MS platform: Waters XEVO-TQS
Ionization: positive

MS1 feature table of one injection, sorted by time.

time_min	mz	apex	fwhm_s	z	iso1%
12.13	402.676	9.3e6	66	-	-
12.18	542.158	1.1e7	234	-	-
12.18	831.666	8.9e6	25	-	-
12.18	430.393	8.1e6	85	-	-
12.23	389.361	1.0e7	117	-	-
12.23	760.363	9.2e6	32	-	-
12.29	536.973	8.3e6	28	-	-
12.39	570.963	9.2e6	70	-	-
12.45	389.169	1.2e7	152	-	-
12.45	542.606	9.1e6	89	-	-
12.45	612.441	8.0e6	60	-	-
12.45	408.245	7.6e6	38	-	-
12.50	542.030	8.7e6	25	-	-
12.50	536.909	7.5e6	19	-	-
12.55	536.461	9.1e6	44	-	-
12.55	750.826	8.7e6	70	-	-
12.60	750.890	9.2e6	79	-	-
12.60	571.347	8.3e6	44	-	-
12.60	751.018	8.0e6	73	-	-
12.60	750.698	7.2e6	28	-	-
12.66	710.182	6.8e6	22	-	-
12.71	751.146	9.2e6	47	-	-
12.71	305.692	8.2e6	28	-	-
12.71	362.986	7.8e6	47	-	-
12.71	363.114	7.4e6	32	-	-
12.76	536.397	1.0e7	38	-	-
12.76	571.411	9.2e6	73	-	-
12.76	751.082	9.1e6	63	-	-
12.76	331.555	8.3e6	60	-	-
12.76	571.155	8.0e6	82	-	-
12.76	408.373	7.2e6	41	-	-
12.76	335.268	6.9e6	19	-	-
12.81	430.073	7.2e6	51	-	-
12.87	429.945	8.1e6	32	-	-
12.87	335.396	7.2e6	22	-	-
12.97	687.139	8.8e6	70	-	-
13.08	542.542	1.0e7	171	-	-
13.08	536.333	9.9e6	35	-	-
13.08	535.501	6.9e6	22	-	-
13.13	687.011	9.2e6	95	-	-
